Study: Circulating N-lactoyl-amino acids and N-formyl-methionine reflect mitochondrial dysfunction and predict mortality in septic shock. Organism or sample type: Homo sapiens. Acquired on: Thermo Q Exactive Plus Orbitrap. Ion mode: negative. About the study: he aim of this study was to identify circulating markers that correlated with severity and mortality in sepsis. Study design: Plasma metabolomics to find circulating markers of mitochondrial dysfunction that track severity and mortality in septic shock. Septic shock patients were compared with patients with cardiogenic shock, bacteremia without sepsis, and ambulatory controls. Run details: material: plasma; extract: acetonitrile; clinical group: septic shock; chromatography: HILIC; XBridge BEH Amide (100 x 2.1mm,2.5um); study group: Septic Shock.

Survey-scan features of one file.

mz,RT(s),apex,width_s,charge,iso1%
432.048,359,2.8e5,7,-,-
681.067,359,2.8e5,5,-,-
188.045,359,2.6e5,8,-,-
482.075,359,2.1e5,8,-,-
275.097,359,2.1e5,5,-,-
504.057,359,1.6e5,8,-,-
375.037,359,1.4e5,5,-,-
517.061,360,6.0e5,7,-,-
239.077,360,5.7e5,8,-,-
350.045,360,3.9e5,8,-,-
400.072,360,3.5e5,9,-,-
340.051,360,3.5e5,9,-,-
599.064,360,2.9e5,8,-,-
211.030,360,2.5e5,7,-,-
142.026,360,2.2e5,7,-,-
628.477,360,2.2e5,18,-,-
514.050,360,2.1e5,5,-,-
114.020,360,2.0e5,25,-,-
289.012,360,1.3e5,9,-,-
154.065,360,1.1e5,7,-,-
295.052,361,6.7e5,8,-,-
141.029,361,5.2e5,32,-,-
377.055,361,4.5e5,8,-,-
459.059,361,3.8e5,6,-,-
113.036,361,2.7e5,8,-,-
293.034,361,1.9e5,5,-,-
317.034,361,1.2e5,5,-,-
182.075,361,1.1e5,8,-,-
541.062,362,2.4e5,7,-,-
401.055,362,2.3e5,5,-,-
72.993,362,1.1e5,7,-,-
82.114,362,1.1e5,10,-,-
241.093,362,9.0e4,8,-,-
111.020,362,8.9e4,14,-,-
237.049,363,5.7e5,5,-,-
141.040,363,4.8e5,8,-,-
357.042,363,4.7e5,7,-,-
343.067,363,3.9e5,5,-,-
439.045,363,3.4e5,5,-,-
319.052,363,2.8e5,5,-,-
521.047,363,2.5e5,5,-,-
265.017,363,1.7e5,18,-,-
272.013,363,1.5e5,12,-,-
99.020,364,1.1e5,12,-,-
250.031,366,6.5e5,6,-,-
168.028,366,5.1e5,6,-,-
113.024,366,4.6e5,9,-,-
332.034,366,3.3e5,5,-,-
97.029,366,3.2e5,5,-,-
196.070,366,3.1e5,5,-,-
129.056,366,1.4e5,8,-,-
90.019,366,1.3e5,34,-,-
420.098,367,8.2e5,6,-,-
227.115,367,7.1e5,6,-,-
143.035,367,5.4e5,7,-,-
502.101,367,4.5e5,7,-,-
179.038,367,4.2e5,13,-,-
71.014,367,3.9e5,8,-,-
250.081,367,3.5e5,6,-,-
243.049,367,3.2e5,6,-,-
168.078,367,2.6e5,7,-,-
228.049,367,2.4e5,5,-,-
83.014,367,2.4e5,6,-,-
584.104,367,2.3e5,6,-,-
278.073,367,2.3e5,5,-,-
331.101,367,2.0e5,5,-,-
414.037,367,1.6e5,6,-,-
123.026,367,1.5e5,20,-,-
94.981,367,8.4e4,8,-,-
483.133,368,1.0e6,7,1,26
155.033,368,4.5e5,12,-,-
249.097,368,4.3e5,6,-,-
133.014,368,2.7e5,13,-,-
115.040,368,2.0e5,13,-,-
303.070,368,1.7e5,9,-,-
494.995,368,1.5e5,12,-,-
292.003,368,1.2e5,7,-,-
140.994,369,7.2e5,5,-,-
143.024,369,5.1e5,32,-,-
505.116,369,3.7e5,7,-,-
938.946,369,2.3e5,15,-,-
722.461,369,1.9e5,12,-,-
87.045,369,7.9e4,7,-,-
639.956,370,3.1e5,15,-,-
688.974,370,2.9e5,20,-,-
741.956,370,1.7e5,8,-,-
387.274,370,1.4e5,16,-,-
374.015,370,1.3e5,16,-,-
140.108,370,1.2e5,8,-,-
82.003,371,8.4e5,13,-,-
762.961,371,8.0e5,17,-,-
537.016,371,5.2e5,7,-,-
106.986,371,3.6e5,13,-,-
108.007,371,2.5e5,26,-,-
815.944,371,2.2e5,10,-,-
174.052,371,2.2e5,7,-,-
587.476,371,2.0e5,10,-,-
770.977,371,1.9e5,9,-,-
868.924,371,1.7e5,15,-,-
676.993,371,1.7e5,15,-,-
823.959,371,1.6e5,7,-,-
668.977,372,9.4e5,9,2,43
125.005,372,8.8e5,15,-,-
305.009,372,8.2e5,7,-,-
750.980,372,7.8e5,9,2,46
142.996,372,7.1e5,36,-,-
985.009,372,7.0e5,7,1,38
721.959,372,5.2e5,9,-,-
305.047,372,5.2e5,31,-,-
832.984,372,4.7e5,6,-,-
710.481,372,4.0e5,8,-,-
657.499,372,4.0e5,8,-,-
545.973,372,3.8e5,6,-,-
144.025,372,3.8e5,30,-,-
862.004,372,3.5e5,6,-,-
575.495,372,3.2e5,8,-,-
598.955,372,2.8e5,15,-,-
729.976,372,2.8e5,7,-,-
904.009,372,2.5e5,7,-,-
966.959,372,2.2e5,10,1,97
72.009,372,1.6e5,60,-,-
109.986,372,1.4e5,16,-,-
524.996,372,1.3e5,6,-,-
696.989,374,1.1e6,10,-,-
709.979,374,1.1e6,8,-,-
926.967,374,1.0e6,8,1,18
844.964,374,1.0e6,9,1,19
697.998,374,1.0e6,7,-,-
791.982,374,9.3e5,6,-,-
141.036,374,8.8e5,23,-,-
627.976,374,8.7e5,12,1,21
614.986,374,8.6e5,23,-,-
680.958,374,7.8e5,9,-,-
961.047,374,7.5e5,6,-,-
532.983,374,7.4e5,26,-,-
70.340,374,6.8e5,6,-,-
778.993,374,6.6e5,12,-,-
779.999,374,6.1e5,8,2,52
803.962,374,4.4e5,13,-,-
533.992,374,4.3e5,6,-,-
647.972,374,4.0e5,9,-,-
739.501,374,3.9e5,9,-,-
885.966,374,3.9e5,8,-,-
469.057,374,3.7e5,6,-,-
594.990,374,3.6e5,9,-,-
606.971,374,3.6e5,6,-,-
860.995,374,3.5e5,8,-,-
792.484,374,3.5e5,7,-,-
635.992,374,3.5e5,10,-,-
79.452,374,3.3e5,6,-,-
616.497,374,3.2e5,8,-,-
81.991,374,3.2e5,18,-,-
768.020,374,2.8e5,6,-,-
673.028,374,2.7e5,5,-,-
689.475,374,2.5e5,12,-,-
553.988,374,2.3e5,29,-,-
565.969,374,2.3e5,17,-,-
802.954,374,2.2e5,10,-,-
73.002,374,2.0e5,12,-,-
809.022,374,1.7e5,6,-,-
82.114,374,1.7e5,5,-,-
979.948,374,1.7e5,8,-,-
278.986,374,1.4e5,7,-,-
142.077,374,1.1e5,8,-,-
450.980,375,5.3e5,21,-,-
586.974,375,4.8e5,20,-,-
884.956,375,2.4e5,24,-,-
328.000,375,1.1e5,16,-,-
413.170,376,6.0e5,5,-,-
368.977,376,5.0e5,7,-,-
141.000,376,4.8e5,14,-,-
96.009,376,2.4e5,104,-,-
272.013,376,1.4e5,6,-,-
786.923,376,1.3e5,12,-,-
227.115,377,7.7e5,3,-,-
119.035,377,6.7e5,17,-,-
125.024,377,6.4e5,3,-,-
113.024,377,4.9e5,6,-,-
359.120,377,4.9e5,5,-,-
204.971,377,4.2e5,16,-,-
71.014,377,3.9e5,6,-,-
663.047,377,3.7e5,3,-,-
221.067,377,3.1e5,9,-,-
286.974,377,3.1e5,7,-,-
124.007,377,2.7e5,8,-,-
261.059,377,2.6e5,6,-,-
159.030,377,2.6e5,3,-,-
72.993,377,2.3e5,5,-,-
113.036,377,2.3e5,16,-,-
262.105,377,2.3e5,3,-,-
114.020,377,2.3e5,26,-,-
177.041,377,2.3e5,5,-,-
105.019,377,2.1e5,3,-,-
130.051,377,2.0e5,6,-,-
621.037,377,1.8e5,5,-,-
687.009,377,1.8e5,3,-,-
136.052,377,1.7e5,5,-,-
434.949,377,1.5e5,7,-,-
103.023,377,9.1e4,7,-,-
120.057,377,6.6e4,8,-,-
